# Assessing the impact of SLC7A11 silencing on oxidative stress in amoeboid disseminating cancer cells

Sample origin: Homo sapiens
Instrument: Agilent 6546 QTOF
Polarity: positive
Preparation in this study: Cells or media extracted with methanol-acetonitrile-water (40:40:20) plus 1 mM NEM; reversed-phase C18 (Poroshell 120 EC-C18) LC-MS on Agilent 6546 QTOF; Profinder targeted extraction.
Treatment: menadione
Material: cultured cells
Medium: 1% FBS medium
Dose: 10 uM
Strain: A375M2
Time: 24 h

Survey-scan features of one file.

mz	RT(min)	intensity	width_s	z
945.389	12.41	8.0e3	6	-
1465.451	12.41	7.8e3	8	1
1277.567	12.41	7.7e3	10	-
1142.467	12.41	7.6e3	8	3
372.147	12.42	3.0e4	6	-
190.083	12.42	1.8e4	4	-
1022.137	12.42	1.6e4	10	-
1299.919	12.42	1.4e4	12	-
1300.139	12.42	1.3e4	11	-
940.755	12.42	1.3e4	12	-
1315.408	12.42	1.2e4	15	-
1042.123	12.42	1.2e4	12	-
1160.028	12.42	1.1e4	7	-
1304.400	12.42	1.1e4	13	-
1460.776	12.42	1.0e4	9	-
1028.519	12.42	9.6e3	9	-
1142.912	12.42	9.3e3	8	-
1044.022	12.42	9.2e3	9	-
1281.165	12.42	9.2e3	6	-
1491.007	12.42	8.3e3	9	-
1159.672	12.42	7.7e3	9	3
855.686	12.42	7.4e3	6	3
1155.128	12.42	7.1e3	7	3
1040.339	12.42	6.8e3	6	-
1159.468	12.42	6.6e3	7	3
941.030	12.44	1.8e4	11	-
1478.027	12.44	1.3e4	12	-
1477.899	12.44	1.3e4	10	-
1296.149	12.44	1.1e4	12	-
1460.063	12.44	1.0e4	12	-
1025.113	12.44	9.3e3	8	-
1154.033	12.44	9.0e3	11	-
1039.131	12.44	8.9e3	8	2
1491.027	12.44	8.6e3	9	-
1154.252	12.44	8.0e3	15	3
1463.623	12.44	8.0e3	6	-
1302.900	12.44	7.9e3	7	-
1460.496	12.44	7.7e3	9	-
1298.656	12.44	7.7e3	12	-
1477.746	12.44	6.9e3	11	-
1044.417	12.44	6.5e3	8	-
425.377	12.46	3.5e4	6	1
1293.538	12.46	3.1e4	13	-
1293.287	12.46	2.8e4	12	2
243.276	12.46	2.1e4	5	-
940.939	12.46	2.0e4	11	-
1037.336	12.46	1.6e4	12	-
941.214	12.46	1.5e4	13	-
1037.032	12.46	1.4e4	11	-
942.940	12.46	1.2e4	12	-
943.119	12.46	1.2e4	10	-
943.026	12.46	1.2e4	10	-
940.952	12.46	1.1e4	19	-
942.845	12.46	1.1e4	9	-
1152.589	12.46	1.1e4	6	-
862.703	12.46	9.9e3	7	-
1315.528	12.46	9.9e3	13	-
1296.278	12.46	9.7e3	13	-
1296.165	12.46	9.2e3	13	2
942.759	12.46	9.0e3	8	-
941.394	12.46	9.0e3	10	-
1159.584	12.46	8.7e3	11	-
1503.311	12.46	7.7e3	8	-
1315.387	12.46	7.7e3	8	2
1173.800	12.46	6.5e3	6	-
1295.914	12.46	6.4e3	5	2
1035.032	12.47	3.2e4	11	-
1293.412	12.47	2.5e4	14	-
1034.830	12.47	2.4e4	13	2
941.122	12.47	1.9e4	13	-
1149.592	12.47	1.8e4	11	3
1293.907	12.47	1.6e4	12	-
1478.179	12.47	1.6e4	11	-
1037.130	12.47	1.5e4	13	-
1035.434	12.47	1.5e4	10	-
1149.474	12.47	1.3e4	11	3
1035.347	12.47	1.2e4	6	-
1152.141	12.47	1.1e4	14	3
1478.459	12.47	1.1e4	18	-
862.616	12.47	1.1e4	5	-
1135.598	12.47	1.0e4	7	-
1169.248	12.47	1.0e4	11	-
1038.723	12.47	1.0e4	8	1
1315.774	12.47	1.0e4	13	-
1154.140	12.47	9.9e3	12	-
1039.533	12.47	9.8e3	6	-
1152.035	12.47	9.7e3	12	3
1034.631	12.47	9.4e3	12	-
1154.696	12.47	9.2e3	6	-
1036.929	12.47	9.1e3	10	2
1169.470	12.47	9.0e3	8	-
943.039	12.47	8.9e3	9	-
1169.585	12.47	8.6e3	10	-
1315.290	12.47	8.6e3	6	2
943.300	12.47	8.0e3	8	-
1478.063	12.47	7.8e3	13	-
1503.469	12.47	7.2e3	9	-
1150.578	12.47	7.1e3	12	-
1320.274	12.47	6.8e3	10	-
1052.428	12.47	6.4e3	7	-
